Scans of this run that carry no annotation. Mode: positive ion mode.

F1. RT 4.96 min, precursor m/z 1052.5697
217.137 -> 10,
227.107 -> 26,
245.132 -> 15,
247.149 -> 9,
316.172 -> 8,
318.187 -> 10,
326.177 -> 37,
415.240 -> 11,
471.232 -> 18,
491.261 -> 100,
492.262 -> 29,
534.319 -> 12,
562.315 -> 18,
570.303 -> 19,
735.387 -> 90,
736.390 -> 41,
737.394 -> 9,
806.426 -> 26,
807.430 -> 13,
887.484 -> 17,
888.484 -> 9,
1052.567 -> 75

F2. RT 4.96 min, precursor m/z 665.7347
86.097 -> 32,
101.074 -> 17,
136.078 -> 56,
169.137 -> 24,
183.151 -> 12,
197.130 -> 16,
211.148 -> 14,
230.119 -> 15,
231.176 -> 42,
245.117 -> 10,
249.164 -> 46,
250.167 -> 10,
258.112 -> 28,
277.161 -> 26,
292.136 -> 19,
405.223 -> 33,
406.220 -> 11,
421.176 -> 15,
510.812 -> 10,
534.269 -> 22,
622.041 -> 100,
623.045 -> 14

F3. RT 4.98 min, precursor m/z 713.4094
104.055 -> 42,
118.089 -> 24,
129.104 -> 28,
171.152 -> 37,
175.111 -> 76,
189.072 -> 27,
199.111 -> 18,
199.149 -> 25,
217.139 -> 19,
227.107 -> 56,
245.135 -> 22,
292.172 -> 16,
306.154 -> 49,
340.195 -> 34,
342.190 -> 37,
405.223 -> 15,
427.277 -> 15,
455.274 -> 42,
472.301 -> 17,
583.336 -> 100,
584.341 -> 40,
645.343 -> 35

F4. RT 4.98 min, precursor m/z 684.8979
86.099 -> 10,
150.061 -> 32,
171.153 -> 52,
199.111 -> 26,
199.148 -> 100,
200.151 -> 10,
227.107 -> 59,
245.133 -> 14,
263.149 -> 30,
298.218 -> 17,
340.192 -> 15,
342.188 -> 24,
358.218 -> 9,
427.282 -> 14,
455.275 -> 30,
472.301 -> 11,
486.283 -> 11,
489.248 -> 26,
555.341 -> 12,
583.336 -> 71,
584.340 -> 22,
682.406 -> 16

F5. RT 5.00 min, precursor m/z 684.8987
86.099 -> 16,
120.083 -> 17,
150.062 -> 29,
171.153 -> 73,
197.131 -> 15,
199.111 -> 21,
199.147 -> 100,
217.138 -> 16,
227.107 -> 59,
245.134 -> 20,
263.146 -> 28,
340.196 -> 15,
342.188 -> 33,
427.276 -> 14,
455.275 -> 55,
456.274 -> 13,
486.283 -> 14,
489.249 -> 27,
555.348 -> 14,
583.336 -> 68,
584.337 -> 23,
682.410 -> 14

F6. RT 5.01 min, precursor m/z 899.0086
197.132 -> 17,
199.112 -> 22,
227.107 -> 69,
230.118 -> 40,
263.148 -> 23,
296.204 -> 39,
331.169 -> 39,
340.195 -> 42,
395.274 -> 26,
397.256 -> 18,
455.275 -> 27,
489.249 -> 83,
490.249 -> 32,
496.323 -> 14,
527.294 -> 15,
583.336 -> 73,
584.340 -> 27,
626.365 -> 35,
707.426 -> 42,
708.420 -> 23,
725.435 -> 100,
726.438 -> 41

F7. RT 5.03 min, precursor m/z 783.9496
86.099 -> 15,
150.062 -> 15,
197.134 -> 11,
199.110 -> 30,
227.107 -> 100,
263.146 -> 22,
296.200 -> 12,
298.182 -> 30,
340.194 -> 45,
342.188 -> 19,
345.719 -> 11,
397.253 -> 51,
398.258 -> 13,
455.276 -> 21,
468.330 -> 10,
475.800 -> 13,
489.248 -> 71,
490.252 -> 19,
496.323 -> 63,
497.328 -> 20,
583.336 -> 57,
584.340 -> 22

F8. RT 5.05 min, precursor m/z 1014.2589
197.133 -> 22,
296.202 -> 26,
453.253 -> 17,
566.343 -> 56,
567.338 -> 14,
602.355 -> 25,
602.860 -> 17,
620.353 -> 11,
638.365 -> 13,
700.415 -> 17,
700.918 -> 11,
721.903 -> 100,
722.404 -> 85,
722.908 -> 48,
723.404 -> 16,
749.947 -> 20,
750.452 -> 30,
799.483 -> 19,
799.994 -> 11,
800.491 -> 12,
860.471 -> 14,
933.562 -> 12

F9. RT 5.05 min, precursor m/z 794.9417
86.098 -> 16,
169.139 -> 18,
171.115 -> 15,
173.130 -> 16,
197.132 -> 32,
199.112 -> 63,
201.126 -> 16,
227.107 -> 72,
263.146 -> 24,
296.203 -> 32,
298.182 -> 78,
300.201 -> 16,
340.193 -> 36,
342.190 -> 16,
369.261 -> 17,
397.253 -> 100,
398.257 -> 20,
489.247 -> 56,
496.325 -> 65,
497.329 -> 28,
583.338 -> 50,
794.941 -> 32

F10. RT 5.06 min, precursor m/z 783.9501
86.099 -> 20,
197.131 -> 14,
199.112 -> 49,
227.107 -> 100,
228.110 -> 12,
263.148 -> 24,
296.203 -> 15,
297.192 -> 14,
298.183 -> 35,
340.194 -> 48,
342.188 -> 17,
369.257 -> 11,
397.255 -> 55,
398.257 -> 12,
455.276 -> 21,
489.249 -> 56,
490.252 -> 20,
496.323 -> 61,
497.328 -> 13,
555.342 -> 13,
583.338 -> 51,
584.339 -> 22

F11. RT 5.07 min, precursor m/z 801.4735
169.138 -> 100,
170.136 -> 10,
183.153 -> 31,
197.132 -> 28,
199.109 -> 10,
211.149 -> 35,
241.085 -> 10,
263.144 -> 11,
338.143 -> 71,
339.147 -> 12,
342.245 -> 56,
343.248 -> 11,
367.243 -> 19,
404.733 -> 9,
409.217 -> 64,
410.217 -> 18,
437.214 -> 68,
438.213 -> 27,
550.298 -> 24,
681.928 -> 10,
683.425 -> 11,
711.397 -> 11

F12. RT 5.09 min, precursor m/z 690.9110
86.096 -> 6,
119.051 -> 6,
136.078 -> 100,
137.079 -> 15,
193.100 -> 5,
221.097 -> 7,
249.163 -> 63,
250.167 -> 11,
277.160 -> 26,
278.159 -> 6,
288.210 -> 12,
334.184 -> 28,
335.189 -> 5,
366.256 -> 4,
371.197 -> 5,
401.298 -> 6,
469.256 -> 8,
514.379 -> 6,
610.343 -> 4,
642.445 -> 11,
643.448 -> 5,
690.908 -> 11

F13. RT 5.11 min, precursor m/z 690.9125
86.099 -> 9,
104.055 -> 5,
136.079 -> 100,
137.076 -> 8,
185.169 -> 5,
193.100 -> 11,
201.128 -> 7,
227.107 -> 6,
249.164 -> 57,
250.166 -> 10,
271.181 -> 5,
277.159 -> 20,
288.210 -> 6,
334.181 -> 23,
371.200 -> 9,
401.293 -> 7,
469.263 -> 5,
497.243 -> 5,
583.341 -> 9,
642.446 -> 9,
643.447 -> 5,
690.917 -> 6

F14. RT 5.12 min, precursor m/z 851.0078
86.099 -> 12,
169.137 -> 58,
183.153 -> 25,
197.133 -> 14,
211.148 -> 28,
231.175 -> 62,
324.235 -> 17,
338.142 -> 52,
409.217 -> 54,
410.219 -> 16,
437.212 -> 100,
438.216 -> 32,
441.316 -> 50,
442.318 -> 14,
550.299 -> 46,
551.300 -> 13,
607.321 -> 23,
630.852 -> 13,
631.355 -> 14,
735.927 -> 15,
736.423 -> 15,
792.967 -> 11

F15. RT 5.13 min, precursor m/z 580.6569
70.067 -> 57,
86.099 -> 78,
118.089 -> 39,
167.085 -> 24,
169.136 -> 100,
195.077 -> 31,
197.134 -> 42,
213.090 -> 47,
231.173 -> 52,
309.675 -> 23,
338.140 -> 26,
424.225 -> 40,
466.255 -> 26,
478.246 -> 28,
500.296 -> 34,
515.790 -> 23

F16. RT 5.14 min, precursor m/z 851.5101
86.099 -> 17,
169.137 -> 64,
183.154 -> 29,
197.133 -> 15,
211.149 -> 29,
231.175 -> 59,
324.236 -> 17,
338.141 -> 59,
339.145 -> 9,
409.216 -> 59,
410.222 -> 13,
437.213 -> 100,
438.216 -> 21,
441.317 -> 38,
442.322 -> 9,
550.298 -> 37,
551.301 -> 11,
607.321 -> 16,
630.854 -> 15,
631.356 -> 10,
711.410 -> 13,
735.924 -> 10

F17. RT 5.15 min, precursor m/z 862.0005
86.098 -> 4,
169.137 -> 10,
183.154 -> 4,
197.132 -> 4,
211.150 -> 8,
231.175 -> 16,
338.142 -> 12,
409.218 -> 11,
437.213 -> 24,
438.217 -> 6,
441.316 -> 10,
442.320 -> 4,
522.301 -> 4,
550.301 -> 10,
551.300 -> 3,
607.323 -> 4,
630.855 -> 3,
735.928 -> 4,
742.460 -> 3,
812.466 -> 3,
812.964 -> 5,
862.000 -> 100

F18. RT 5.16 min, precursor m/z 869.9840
183.154 -> 8,
213.165 -> 8,
227.105 -> 7,
296.200 -> 7,
342.190 -> 8,
583.340 -> 8,
638.362 -> 8,
750.445 -> 8,
860.466 -> 7,
861.482 -> 7,
862.992 -> 15,
863.494 -> 6,
864.501 -> 8,
869.982 -> 100

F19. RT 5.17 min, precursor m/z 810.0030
70.067 -> 4,
120.082 -> 3,
126.059 -> 4,
183.156 -> 3,
197.131 -> 4,
211.148 -> 5,
217.139 -> 5,
245.132 -> 8,
279.175 -> 3,
308.203 -> 3,
342.189 -> 8,
376.232 -> 18,
377.236 -> 3,
473.286 -> 100,
474.288 -> 25,
475.293 -> 5,
537.314 -> 3,
572.361 -> 4,
573.361 -> 3,
638.365 -> 7,
751.451 -> 6,
752.458 -> 4

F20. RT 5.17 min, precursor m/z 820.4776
70.067 -> 10,
169.138 -> 9,
183.156 -> 8,
197.132 -> 13,
199.112 -> 8,
211.146 -> 10,
227.108 -> 10,
245.131 -> 9,
263.146 -> 10,
340.193 -> 14,
342.189 -> 13,
356.206 -> 8,
376.230 -> 16,
455.273 -> 9,
473.285 -> 100,
474.290 -> 22,
583.339 -> 22,
584.343 -> 8,
638.362 -> 12,
763.947 -> 21,
764.453 -> 23,
764.954 -> 11

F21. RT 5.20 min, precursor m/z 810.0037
183.151 -> 4,
195.118 -> 3,
197.130 -> 3,
211.149 -> 4,
217.140 -> 5,
245.135 -> 6,
279.178 -> 6,
308.201 -> 4,
314.193 -> 3,
342.186 -> 8,
360.199 -> 5,
376.232 -> 14,
377.237 -> 3,
473.286 -> 100,
474.290 -> 32,
475.290 -> 6,
537.315 -> 4,
572.355 -> 3,
638.367 -> 6,
639.371 -> 4,
650.402 -> 3,
751.456 -> 8

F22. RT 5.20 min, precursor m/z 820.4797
120.086 -> 16,
169.141 -> 8,
183.153 -> 8,
195.117 -> 9,
197.132 -> 8,
211.147 -> 14,
217.138 -> 10,
227.105 -> 12,
263.149 -> 7,
279.176 -> 7,
340.179 -> 7,
342.184 -> 8,
376.231 -> 12,
473.287 -> 100,
474.283 -> 13,
583.341 -> 8,
751.449 -> 7,
763.948 -> 26,
764.457 -> 19,
764.958 -> 8,
765.451 -> 7,
820.489 -> 16

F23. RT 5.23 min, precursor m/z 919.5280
197.134 -> 21,
199.110 -> 16,
226.124 -> 26,
227.107 -> 73,
263.147 -> 23,
296.202 -> 17,
340.172 -> 58,
342.192 -> 20,
453.256 -> 56,
455.277 -> 28,
456.277 -> 17,
472.299 -> 19,
489.250 -> 97,
490.252 -> 28,
583.338 -> 100,
584.341 -> 27,
635.367 -> 29,
636.363 -> 22,
638.364 -> 37,
653.376 -> 86,
654.376 -> 32,
809.439 -> 21

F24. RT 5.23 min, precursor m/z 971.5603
169.136 -> 18,
197.134 -> 32,
296.203 -> 33,
340.190 -> 21,
342.188 -> 19,
395.272 -> 24,
453.255 -> 28,
455.277 -> 28,
566.343 -> 100,
567.340 -> 34,
583.338 -> 64,
584.345 -> 20,
602.355 -> 32,
602.858 -> 41,
638.364 -> 23,
700.419 -> 21,
749.953 -> 35,
750.450 -> 38,
799.485 -> 30,
799.983 -> 20,
800.490 -> 19,
922.532 -> 22

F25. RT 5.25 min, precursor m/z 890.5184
169.137 -> 17,
197.133 -> 26,
199.112 -> 22,
227.107 -> 77,
263.148 -> 27,
296.204 -> 30,
340.195 -> 36,
342.188 -> 27,
453.254 -> 30,
455.276 -> 38,
489.249 -> 83,
490.252 -> 21,
538.343 -> 17,
566.344 -> 100,
567.345 -> 28,
583.338 -> 96,
584.341 -> 35,
602.355 -> 29,
602.857 -> 19,
638.366 -> 25,
749.953 -> 18,
809.438 -> 23

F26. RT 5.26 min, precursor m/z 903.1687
70.068 -> 19,
86.097 -> 20,
120.083 -> 24,
169.138 -> 49,
183.155 -> 37,
185.169 -> 45,
197.133 -> 26,
211.148 -> 33,
213.163 -> 31,
226.123 -> 53,
227.109 -> 23,
231.175 -> 26,
296.205 -> 18,
340.170 -> 52,
425.261 -> 34,
453.258 -> 100,
454.262 -> 19,
489.249 -> 26,
538.347 -> 48,
566.342 -> 75,
567.346 -> 21,
903.168 -> 80

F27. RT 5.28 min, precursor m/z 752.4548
70.068 -> 16,
86.098 -> 42,
120.083 -> 42,
136.078 -> 19,
169.137 -> 21,
183.152 -> 22,
197.132 -> 15,
211.149 -> 20,
231.176 -> 56,
233.169 -> 71,
234.172 -> 14,
249.166 -> 16,
258.111 -> 15,
261.165 -> 100,
262.168 -> 16,
292.135 -> 27,
374.252 -> 35,
375.255 -> 11,
405.224 -> 17,
421.182 -> 14,
537.318 -> 12,
711.415 -> 13

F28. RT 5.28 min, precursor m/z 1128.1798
211.150 -> 12,
233.171 -> 22,
261.165 -> 69,
262.169 -> 13,
292.135 -> 17,
374.252 -> 61,
375.256 -> 16,
405.223 -> 16,
421.181 -> 17,
441.317 -> 38,
442.320 -> 11,
509.322 -> 12,
534.268 -> 14,
537.319 -> 15,
665.380 -> 17,
794.426 -> 57,
795.431 -> 23,
1013.094 -> 11,
1069.641 -> 12,
1094.698 -> 12,
1103.637 -> 13,
1128.180 -> 100

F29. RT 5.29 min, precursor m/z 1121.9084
120.084 -> 49,
136.078 -> 43,
169.137 -> 42,
197.131 -> 46,
211.148 -> 39,
227.107 -> 42,
231.175 -> 56,
258.113 -> 39,
261.165 -> 82,
292.136 -> 43,
310.219 -> 43,
340.196 -> 43,
374.252 -> 48,
421.181 -> 66,
441.318 -> 90,
489.249 -> 100,
583.337 -> 89,
730.966 -> 57,
731.474 -> 44,
794.427 -> 51,
1094.693 -> 39,
1120.143 -> 50

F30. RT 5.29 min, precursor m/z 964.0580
169.136 -> 24,
197.132 -> 25,
199.111 -> 25,
217.138 -> 26,
227.107 -> 92,
235.148 -> 26,
245.133 -> 22,
263.148 -> 64,
296.204 -> 32,
308.203 -> 21,
340.194 -> 42,
342.189 -> 34,
360.199 -> 24,
409.250 -> 19,
455.278 -> 36,
489.247 -> 99,
490.247 -> 25,
537.313 -> 19,
583.336 -> 100,
584.341 -> 32,
638.364 -> 35,
809.429 -> 19

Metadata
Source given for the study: food fermentation metagenome
Instrument: maXis
Preparation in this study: Standard ethanol extraction; C18 reversed-phase UHPLC on a Bruker maXis Impact, positive polarity LC-MS/MS.
Study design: Untargeted metabolomics of a wide range of commercial cheeses from the Global FoodOmics project, extracted with ethanol. The design compares cheese types and styles, with blanks and standards as controls.
Run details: food category: Cheese_buffalo_curd; method: C18 RP-UHPLC, positive, maXis Impact; material: sarro di bufala cheese; extract: ethanol
Title: GFOP - Food - Plate7 cheese
Keywords: Global FoodOmics Food cheese untargeted
Accession: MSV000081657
